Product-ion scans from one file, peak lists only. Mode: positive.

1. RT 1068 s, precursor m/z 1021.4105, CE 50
(60.0450, 8.6)
(70.0293, 8.8)
(84.0451, 28.4)
(86.0971, 21.8)
(88.0400, 18.4)
(102.0555, 28.5)
(103.0548, 5.8)
(117.0664, 5.3)
(120.0814, 100.0)
(121.0846, 4.2)
(124.0399, 4.3)
(127.0507, 11.2)
(130.0504, 7.6)
(139.0507, 4.9)
(141.0663, 12.6)
(145.0612, 7.9)
(155.0453, 4.2)
(157.0613, 5.3)
(159.0768, 12.0)
(169.0613, 12.6)
(170.0452, 7.5)
(173.0926, 6.2)
(175.0716, 5.2)
(181.0614, 5.6)
(185.0561, 20.4)
(187.0719, 18.7)
(197.0566, 4.1)
(201.0876, 4.2)
(217.0974, 6.0)
(227.0669, 6.2)
(233.1656, 4.5)
(235.1082, 8.2)
(238.0826, 4.6)
(242.0775, 6.3)
(244.0933, 4.5)
(284.0882, 4.4)

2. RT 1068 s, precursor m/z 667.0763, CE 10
(666.8271, 0.9)
(667.0759, 68.6)
(667.3265, 100.0)

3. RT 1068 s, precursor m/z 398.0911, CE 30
(71.0854, 0.9)
(80.9476, 0.9)
(89.0597, 1.3)
(90.9764, 0.5)
(121.0645, 1.0)
(132.9871, 0.5)
(200.9688, 1.1)
(241.0017, 0.9)
(253.0791, 0.5)
(318.1038, 0.6)
(335.1159, 0.7)
(353.1268, 1.1)
(357.0752, 1.3)
(366.1189, 2.6)
(367.1217, 0.5)
(398.0906, 100.0)

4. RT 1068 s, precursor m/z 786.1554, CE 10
(785.9332, 0.9)
(786.0231, 1.6)
(786.1550, 60.1)
(786.4063, 100.0)

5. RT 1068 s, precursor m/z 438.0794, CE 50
(56.9647, 6.4)
(60.0807, 8.2)
(80.9477, 4.2)
(84.9595, 5.6)
(86.0965, 34.3)
(104.1069, 11.8)
(124.9998, 15.6)
(178.2281, 4.8)
(184.0731, 54.0)
(210.0370, 4.5)
(221.1074, 17.7)
(247.1227, 3.8)
(253.0793, 13.0)
(279.0949, 3.9)
(283.0209, 4.7)
(295.0207, 7.6)
(300.0369, 4.1)
(301.0314, 8.5)
(309.0365, 4.8)
(313.0315, 31.0)
(315.0466, 5.4)
(320.0534, 4.0)
(327.0470, 35.3)
(328.0489, 3.7)
(329.0630, 3.2)
(338.0632, 100.0)
(339.0661, 11.9)
(340.0789, 9.5)
(345.0576, 7.2)
(356.0736, 33.6)
(357.0770, 3.6)
(358.0901, 4.9)
(366.0943, 59.7)
(367.0974, 8.2)
(384.1048, 31.4)
(385.1082, 3.7)

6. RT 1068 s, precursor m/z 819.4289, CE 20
(80.9439, 1.5)
(156.0733, 6.6)
(368.1538, 10.9)
(369.1573, 1.7)
(467.2226, 5.0)
(763.9236, 1.8)
(781.0841, 3.6)
(781.4189, 7.5)
(781.7516, 3.2)
(782.0851, 1.3)
(813.4224, 1.5)
(813.7573, 2.0)
(814.4257, 1.0)
(819.4269, 100.0)

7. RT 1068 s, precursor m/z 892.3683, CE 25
(86.0968, 27.9)
(102.0550, 8.8)
(120.0811, 100.0)
(145.0609, 14.6)
(159.0765, 8.1)
(185.1286, 8.4)
(187.0716, 39.9)
(203.0665, 9.6)
(233.1651, 69.0)
(235.1080, 19.3)
(242.0775, 14.2)
(244.0928, 19.5)
(256.0928, 11.7)
(261.1601, 53.9)
(263.1028, 17.5)
(274.1037, 40.8)
(284.0878, 15.4)
(300.1556, 19.8)
(302.0981, 19.0)
(313.1142, 16.1)
(320.1242, 40.8)
(331.1246, 13.8)
(332.1966, 13.6)
(341.1095, 16.0)
(359.1198, 33.2)
(371.1195, 9.4)
(376.1864, 12.7)
(389.1293, 12.5)
(403.1615, 9.0)
(410.1309, 15.0)
(421.1725, 8.9)
(428.1412, 41.3)
(431.1563, 8.5)
(433.2084, 9.5)
(446.1516, 30.5)
(447.2237, 17.7)

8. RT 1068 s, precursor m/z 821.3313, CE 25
(86.0966, 21.7)
(102.0552, 9.9)
(120.0810, 100.0)
(145.0609, 16.1)
(187.0714, 36.6)
(203.0664, 10.6)
(233.1649, 42.9)
(235.1078, 17.0)
(242.0772, 15.9)
(244.0928, 16.2)
(256.0929, 8.6)
(260.0880, 7.4)
(261.1596, 25.2)
(263.1026, 16.3)
(274.1034, 22.4)
(284.0880, 16.4)
(302.0978, 16.7)
(320.1241, 28.6)
(331.1243, 10.0)
(341.1088, 12.2)
(359.1196, 24.6)
(371.1198, 12.2)
(376.1501, 5.6)
(376.1866, 36.0)
(387.2037, 6.8)
(389.1277, 15.9)
(400.1468, 5.3)
(403.1611, 8.3)
(405.2133, 5.4)
(410.1304, 13.7)
(421.1719, 5.5)
(428.1409, 31.5)
(431.1558, 6.6)
(433.2077, 7.2)
(446.1517, 25.0)
(543.1698, 6.7)

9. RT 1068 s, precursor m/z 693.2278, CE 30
(70.0654, 36.3)
(72.0811, 46.5)
(86.0968, 23.2)
(103.0392, 10.5)
(110.0716, 21.7)
(133.0861, 9.1)
(175.0715, 8.1)
(175.1078, 8.2)
(263.1387, 25.1)
(311.1325, 28.4)
(422.1642, 9.0)
(456.1397, 18.3)
(490.1610, 10.8)
(499.1660, 19.6)
(501.1240, 12.6)
(511.2122, 9.2)
(527.1780, 14.6)
(549.1558, 9.0)
(586.1812, 12.0)
(592.1985, 11.0)
(599.1263, 10.7)
(626.7097, 26.9)
(627.2112, 14.1)
(634.6874, 25.1)
(635.1884, 12.7)
(635.7148, 58.2)
(636.2144, 33.2)
(643.6931, 38.1)
(644.1940, 20.1)
(644.6975, 8.7)
(675.2155, 14.2)
(675.7149, 9.3)
(684.2216, 53.8)
(684.7225, 36.3)
(685.2219, 15.0)
(693.2270, 100.0)

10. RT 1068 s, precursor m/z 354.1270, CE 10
(353.1935, 0.5)
(353.2679, 0.6)
(353.3237, 0.8)
(354.1269, 100.0)
(354.3368, 3.4)
(354.3720, 0.6)

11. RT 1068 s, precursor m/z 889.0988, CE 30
(70.0617, 51.6)
(72.0772, 2.3)
(80.9442, 2.8)
(86.0931, 11.1)
(110.0680, 55.9)
(111.0711, 2.7)
(129.0990, 5.7)
(155.0782, 2.4)
(157.0936, 2.5)
(235.1162, 6.1)
(263.1363, 100.0)
(264.1399, 13.2)
(273.1319, 4.8)
(301.1269, 2.8)
(364.1746, 2.7)
(382.1850, 6.3)
(400.1952, 6.2)
(440.6719, 8.4)
(441.1736, 3.6)
(537.7064, 4.3)
(546.7131, 5.9)
(547.2139, 3.4)
(596.2472, 5.8)
(596.7469, 4.5)
(608.6336, 2.6)
(608.9689, 2.0)
(654.3208, 3.1)
(654.6574, 2.1)
(678.0013, 2.5)
(678.3345, 3.1)
(678.6682, 2.2)
(701.6806, 2.7)
(702.0145, 4.8)
(792.7224, 4.4)
(793.0594, 2.1)
(889.0999, 3.9)

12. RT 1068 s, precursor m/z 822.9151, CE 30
(70.0644, 85.2)
(71.0676, 2.7)
(72.0801, 18.8)
(86.0594, 7.5)
(86.0957, 5.1)
(104.0520, 2.0)
(110.0706, 51.6)
(111.0737, 2.2)
(143.0807, 2.0)
(171.0758, 5.2)
(209.1028, 2.0)
(213.0865, 2.5)
(235.1182, 2.7)
(246.0900, 2.8)
(263.1385, 100.0)
(264.1421, 14.2)
(273.1342, 2.6)
(310.1391, 11.1)
(322.1509, 2.7)
(350.1459, 2.9)
(372.1667, 3.7)
(400.1976, 3.3)
(421.7007, 5.3)
(422.2014, 2.4)
(480.2088, 4.6)
(527.7412, 3.5)
(528.2432, 2.2)
(577.2752, 2.4)

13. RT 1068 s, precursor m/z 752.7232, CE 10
(752.3564, 0.7)
(752.7225, 81.9)
(753.0570, 100.0)

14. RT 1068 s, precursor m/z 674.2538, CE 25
(70.0651, 1.1)
(72.0810, 4.7)
(102.0549, 1.0)
(110.0712, 1.5)
(118.0863, 1.1)
(129.1022, 1.7)
(175.0713, 3.0)
(175.1079, 1.6)
(185.0558, 1.3)
(187.0715, 2.2)
(203.0662, 2.5)
(242.0772, 3.2)
(260.0876, 1.1)
(289.1499, 1.5)
(389.1307, 1.8)
(418.1933, 0.9)
(480.1922, 5.4)
(480.6936, 1.8)
(489.2296, 1.3)
(530.1821, 2.5)
(561.1789, 1.9)
(567.2065, 3.6)
(573.2237, 4.7)
(573.7259, 1.6)
(607.7367, 1.6)
(616.2140, 1.7)
(616.7407, 19.7)
(617.2422, 12.4)
(617.7433, 2.9)
(624.7194, 16.3)
(625.2211, 8.4)
(625.7264, 2.7)
(665.2476, 6.0)
(665.7458, 5.5)
(666.2448, 2.5)
(674.2536, 100.0)

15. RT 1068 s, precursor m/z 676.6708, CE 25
(70.0650, 38.0)
(72.0807, 5.4)
(84.0443, 5.8)
(86.0963, 81.6)
(101.0708, 10.3)
(110.0712, 18.7)
(143.1177, 7.5)
(155.0813, 15.8)
(196.1443, 5.8)
(197.1283, 15.8)
(214.1549, 43.9)
(215.1583, 3.6)
(224.1392, 8.3)
(225.1233, 11.2)
(242.1498, 54.8)
(243.1533, 5.1)
(252.1341, 4.1)
(263.1388, 100.0)
(264.1424, 13.0)
(281.1606, 10.4)
(282.1448, 4.3)
(299.1712, 60.9)
(300.1745, 7.2)
(310.1396, 5.4)
(366.2498, 14.4)
(367.2330, 18.9)
(384.2603, 19.9)
(394.2446, 25.9)
(400.1975, 6.1)
(412.2552, 27.1)
(413.2582, 5.9)
(418.2085, 6.9)
(446.2034, 4.6)
(464.2136, 14.5)
(539.5878, 4.9)
(577.2745, 4.7)

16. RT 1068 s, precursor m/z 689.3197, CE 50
(70.0640, 100.0)
(71.0672, 3.0)
(83.0592, 8.4)
(84.0433, 12.7)
(86.0952, 14.0)
(93.0434, 3.8)
(101.0696, 3.7)
(110.0702, 81.9)
(111.0734, 3.6)
(120.0794, 3.6)
(127.0854, 2.9)
(129.0648, 4.5)
(136.0745, 5.2)
(155.0804, 4.3)
(196.1435, 7.4)
(197.1273, 8.3)
(209.1021, 3.9)
(214.1539, 4.0)
(225.1223, 4.7)
(235.1180, 3.7)
(262.1295, 2.7)
(263.1385, 9.6)
(350.1445, 2.5)
(399.2019, 3.3)
(399.6959, 2.7)
(403.6968, 3.4)
(404.1598, 3.9)
(408.2074, 3.1)
(412.2106, 4.1)
(412.7034, 7.0)
(413.2047, 3.3)
(421.2147, 20.0)
(421.7165, 7.9)
(448.6962, 3.8)
(457.2080, 9.6)
(457.7086, 3.1)

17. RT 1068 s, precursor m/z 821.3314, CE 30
(84.0446, 3.8)
(86.0968, 23.0)
(88.0397, 4.7)
(102.0554, 12.3)
(120.0812, 100.0)
(121.0843, 4.0)
(127.0505, 6.0)
(145.0611, 13.2)
(157.0610, 4.6)
(159.0766, 5.1)
(185.0559, 5.4)
(187.0718, 30.8)
(203.0666, 7.3)
(229.1187, 4.8)
(233.1651, 31.9)
(235.1081, 14.9)
(242.0774, 15.4)
(244.0931, 9.7)
(256.0933, 6.6)
(260.0881, 4.7)
(261.1599, 11.5)
(263.1030, 9.2)
(274.1036, 11.0)
(274.1193, 5.4)
(284.0880, 13.9)
(302.0983, 9.2)
(320.1243, 10.6)
(331.1254, 4.2)
(341.1091, 7.5)
(359.1198, 12.9)
(371.1186, 6.6)
(376.1864, 8.5)
(389.1293, 4.0)
(410.1302, 6.6)
(428.1411, 11.3)
(446.1515, 5.1)

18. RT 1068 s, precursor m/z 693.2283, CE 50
(60.0444, 20.8)
(70.0652, 73.9)
(72.0808, 100.0)
(84.0444, 30.8)
(86.0964, 72.5)
(88.0393, 25.5)
(102.0550, 24.3)
(110.0712, 52.9)
(115.0500, 14.0)
(118.0859, 14.5)
(120.0807, 65.1)
(124.1120, 13.5)
(129.1023, 23.3)
(130.0498, 21.5)
(175.0711, 12.6)
(185.0556, 15.7)
(212.0642, 19.1)
(224.0342, 11.1)
(242.0446, 55.0)
(268.0599, 20.2)
(282.0392, 12.8)
(311.0658, 14.0)
(327.0972, 15.6)
(338.0773, 22.0)
(339.0606, 16.6)
(356.0883, 12.2)
(357.0714, 11.6)
(364.0923, 12.9)
(392.1240, 28.5)
(393.0715, 12.5)
(435.0933, 20.1)
(438.1295, 56.8)
(453.1038, 14.2)
(461.1088, 13.2)
(476.0793, 12.0)
(494.0859, 13.6)

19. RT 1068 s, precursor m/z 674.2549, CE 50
(56.0492, 7.4)
(60.0442, 28.6)
(70.0650, 68.9)
(72.0806, 55.2)
(83.0601, 7.5)
(84.0442, 49.7)
(84.0806, 78.8)
(85.0838, 7.5)
(86.0962, 33.9)
(88.0392, 24.6)
(96.0442, 12.7)
(98.0597, 7.4)
(101.0705, 6.2)
(102.0548, 26.5)
(110.0711, 74.0)
(111.0743, 6.1)
(115.0501, 11.7)
(118.0860, 9.4)
(120.0806, 69.3)
(126.0547, 16.3)
(129.1020, 100.0)
(130.0496, 27.7)
(130.1052, 6.4)
(136.0754, 32.2)
(138.0548, 18.6)
(139.0498, 6.2)
(141.0654, 7.2)
(144.0653, 12.3)
(175.0711, 17.0)
(175.1075, 6.5)
(185.0555, 35.4)
(187.0710, 8.2)
(199.1075, 7.7)
(227.1024, 7.6)
(295.0712, 6.9)
(316.1232, 12.7)

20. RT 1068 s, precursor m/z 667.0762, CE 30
(70.0627, 76.7)
(72.0784, 16.3)
(86.0940, 82.7)
(87.0971, 5.2)
(110.0690, 61.6)
(111.0721, 3.6)
(129.0999, 75.6)
(130.1031, 5.2)
(155.0793, 7.0)
(157.0950, 23.7)
(225.1579, 3.9)
(263.1372, 100.0)
(264.1408, 14.7)
(270.1800, 4.2)
(273.1332, 5.0)
(372.1651, 3.9)
(400.1966, 4.2)
(421.6998, 6.0)
(440.6738, 4.6)
(443.2029, 5.3)
(449.7571, 3.6)
(464.2142, 3.6)
(500.8777, 8.5)
(501.2120, 6.2)
(504.9196, 7.3)
(505.2545, 5.2)
(552.2357, 24.7)
(552.5702, 22.1)
(552.9044, 11.0)
(553.2389, 3.7)
(596.2474, 5.6)
(608.6368, 15.6)
(608.9707, 11.4)
(609.3063, 6.9)
(609.6381, 3.8)
(654.3255, 4.2)

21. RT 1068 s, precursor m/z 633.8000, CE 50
(56.0495, 22.3)
(60.0444, 27.7)
(70.0651, 10.5)
(74.0600, 8.4)
(84.0444, 32.0)
(84.0807, 31.9)
(86.0964, 100.0)
(87.0553, 8.4)
(101.0710, 9.1)
(102.0550, 28.9)
(104.0528, 26.7)
(110.0712, 23.5)
(120.0807, 73.4)
(126.0549, 34.0)
(129.1021, 62.2)
(136.0756, 18.7)
(154.0496, 16.7)
(155.0815, 10.0)
(159.0763, 13.5)
(171.0763, 15.3)
(173.0919, 21.0)
(173.1282, 15.3)
(187.0709, 8.5)
(189.0870, 44.8)
(199.0715, 8.1)
(201.0869, 16.8)
(201.1230, 8.1)
(203.1178, 13.2)
(207.1127, 39.6)
(209.1033, 17.2)
(217.0817, 32.5)
(227.0663, 8.7)
(230.1499, 7.8)
(231.1240, 30.7)
(256.0926, 9.5)
(316.1139, 8.1)

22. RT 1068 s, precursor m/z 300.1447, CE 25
(89.0597, 1.6)
(106.0651, 1.3)
(133.0859, 1.0)
(173.8696, 1.0)
(191.8802, 0.9)
(207.8756, 1.2)
(235.8704, 3.4)
(236.8792, 0.9)
(241.0972, 0.6)
(253.8806, 2.0)
(282.1344, 0.7)
(300.1445, 100.0)

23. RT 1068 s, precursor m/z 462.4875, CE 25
(55.0543, 4.3)
(60.0446, 11.9)
(70.0288, 4.1)
(72.0810, 100.0)
(73.0841, 3.9)
(86.0964, 5.0)
(88.0394, 81.3)
(89.0427, 2.2)
(102.0549, 3.1)
(115.0503, 6.6)
(118.0863, 11.4)
(120.0808, 6.4)
(129.1022, 4.4)
(130.0499, 21.1)
(139.0501, 2.2)
(157.0607, 9.1)
(158.0444, 2.2)
(175.0713, 69.4)
(175.1078, 3.7)
(176.0747, 3.7)
(185.0558, 4.2)
(203.0663, 21.3)
(242.0770, 2.2)
(250.2169, 2.7)
(344.1254, 2.2)
(362.1349, 2.3)
(366.9232, 5.7)
(434.9112, 2.8)
(439.8438, 3.4)
(444.0830, 2.7)

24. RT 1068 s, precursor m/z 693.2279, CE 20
(70.0651, 0.7)
(72.0808, 1.4)
(86.0965, 1.1)
(175.1073, 1.0)
(263.1390, 1.6)
(289.1502, 1.0)
(311.1325, 3.3)
(411.1140, 0.7)
(412.2550, 0.6)
(440.1746, 1.6)
(445.0503, 0.5)
(511.2122, 2.1)
(635.7152, 3.6)
(636.2152, 1.7)
(643.6942, 1.3)
(661.7262, 1.7)
(662.2278, 0.8)
(671.2302, 0.8)
(675.2164, 1.2)
(683.7222, 1.2)
(684.2227, 7.9)
(684.7230, 5.6)
(685.2214, 1.8)
(693.2274, 100.0)

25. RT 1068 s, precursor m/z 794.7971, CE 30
(70.0649, 96.1)
(71.0681, 4.4)
(72.0805, 22.0)
(83.0599, 2.0)
(86.0961, 8.1)
(110.0710, 75.6)
(111.0742, 3.4)
(120.0803, 2.8)
(155.0810, 2.5)
(209.1030, 2.7)
(213.0867, 4.2)
(217.1333, 2.0)
(235.1184, 2.7)
(263.1387, 100.0)
(264.1425, 13.8)
(273.1345, 2.5)
(283.1400, 2.7)
(301.1294, 2.3)
(310.1396, 9.4)
(311.1360, 2.9)
(322.1505, 3.0)
(350.1457, 4.1)
(372.1657, 3.8)
(400.1966, 2.6)
(421.7008, 5.3)
(422.2018, 2.3)
(443.2030, 2.6)
(527.7414, 2.4)

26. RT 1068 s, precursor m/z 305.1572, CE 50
(55.0529, 6.3)
(55.9332, 10.5)
(56.9636, 30.6)
(67.0530, 6.5)
(69.0686, 3.8)
(79.0530, 5.8)
(81.0686, 7.0)
(84.9587, 100.0)
(91.0531, 8.6)
(93.0561, 3.4)
(93.0687, 7.7)
(95.0843, 5.2)
(102.9693, 25.0)
(105.0687, 5.4)
(106.0639, 5.0)
(107.0843, 3.9)
(111.8682, 8.8)
(119.0844, 4.1)
(120.9799, 11.6)
(148.8980, 5.1)
(163.8846, 28.0)
(166.9087, 6.3)
(176.9375, 6.0)
(180.8874, 12.3)
(181.8953, 13.9)
(182.8382, 9.5)
(184.9194, 5.4)
(191.8796, 7.3)
(194.9038, 2.9)
(198.8980, 3.9)
(208.8824, 3.7)
(212.9146, 5.4)
(226.8932, 9.1)
(227.8940, 4.5)
(258.8650, 4.4)
(305.1570, 80.7)

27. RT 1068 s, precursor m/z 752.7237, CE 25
(70.0624, 43.1)
(72.0781, 7.8)
(80.9451, 3.4)
(110.0687, 11.9)
(135.0002, 2.6)
(263.1370, 100.0)
(264.1404, 14.8)
(310.1378, 4.2)
(397.7462, 3.3)
(398.2468, 2.3)
(400.1957, 3.5)
(421.6985, 7.3)
(446.2724, 4.1)
(464.2128, 10.3)
(465.2158, 2.7)
(470.3063, 3.2)
(518.7347, 2.4)
(527.7398, 28.4)
(528.2410, 18.8)
(528.7414, 5.1)
(552.3137, 4.4)
(552.8128, 2.6)
(577.2739, 33.3)
(577.7754, 20.1)
(578.2758, 8.3)
(587.8497, 2.4)
(601.8485, 4.7)
(602.3496, 2.8)
(640.4130, 19.4)
(641.4145, 7.3)
(665.6799, 3.1)
(704.0344, 3.1)
(731.8397, 3.8)
(732.3424, 3.3)
(746.7190, 4.1)
(752.7228, 65.8)

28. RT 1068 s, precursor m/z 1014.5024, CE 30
(70.0633, 50.9)
(86.0946, 61.1)
(101.0692, 8.9)
(110.0695, 43.1)
(127.0848, 5.0)
(143.1161, 6.4)
(155.0799, 23.9)
(196.1431, 8.4)
(197.1272, 11.9)
(214.1537, 24.9)
(224.1380, 9.9)
(225.1220, 19.1)
(235.1176, 9.5)
(242.1486, 72.7)
(252.1330, 6.3)
(263.1377, 100.0)
(264.1419, 9.5)
(273.1334, 4.9)
(281.1595, 22.4)
(282.1438, 11.1)
(299.1701, 84.3)
(300.1736, 8.5)
(301.1283, 6.8)
(310.1385, 12.2)
(364.1757, 4.9)
(366.2487, 21.8)
(367.2316, 14.1)
(382.1866, 12.2)
(384.2594, 15.5)
(394.2437, 22.5)
(400.1969, 13.2)
(409.2074, 8.1)
(412.2544, 13.7)
(418.2073, 15.4)
(446.2026, 6.5)
(464.2129, 16.7)

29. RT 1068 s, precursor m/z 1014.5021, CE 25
(70.0637, 23.2)
(86.0950, 57.9)
(101.0695, 10.1)
(110.0699, 25.3)
(155.0802, 13.1)
(214.1538, 18.9)
(224.1382, 5.6)
(225.1221, 7.3)
(235.1177, 6.1)
(242.1488, 59.7)
(263.1379, 100.0)
(264.1415, 11.4)
(281.1597, 9.8)
(299.1703, 92.4)
(300.1736, 9.1)
(366.2489, 17.8)
(367.2323, 23.4)
(382.1863, 11.2)
(384.2595, 33.5)
(385.2628, 5.8)
(394.2438, 32.7)
(395.2252, 14.8)
(400.1970, 21.8)
(409.2075, 5.7)
(412.2545, 47.9)
(413.2577, 9.2)
(418.2078, 7.2)
(446.2024, 6.3)
(464.2129, 18.8)
(563.2844, 6.5)
(677.8116, 6.5)
(731.8400, 8.9)
(732.3415, 6.9)
(808.8774, 26.3)
(809.3785, 27.7)
(809.8801, 7.4)

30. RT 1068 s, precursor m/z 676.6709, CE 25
(70.0631, 34.3)
(86.0944, 90.4)
(101.0689, 12.4)
(110.0693, 20.5)
(143.1160, 8.3)
(155.0796, 15.5)
(197.1267, 15.1)
(214.1533, 47.2)
(224.1377, 8.7)
(225.1218, 9.3)
(242.1483, 56.9)
(263.1375, 100.0)
(264.1411, 14.0)
(281.1594, 9.1)
(299.1700, 70.6)
(300.1737, 9.6)
(366.2487, 14.9)
(367.2324, 25.8)
(384.2595, 25.0)
(394.2439, 31.1)
(412.2543, 39.0)
(413.2577, 8.0)
(464.2133, 20.8)
(488.2292, 10.1)
(488.5634, 8.2)
(527.7403, 13.2)
(539.5873, 42.2)
(539.9216, 39.5)
(540.2562, 19.9)
(577.2743, 23.6)
(577.7760, 14.2)
(663.8152, 10.4)
(670.6665, 31.7)
(671.0009, 38.9)
(671.3354, 21.3)
(671.6696, 7.6)

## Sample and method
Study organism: Homo sapiens
Study: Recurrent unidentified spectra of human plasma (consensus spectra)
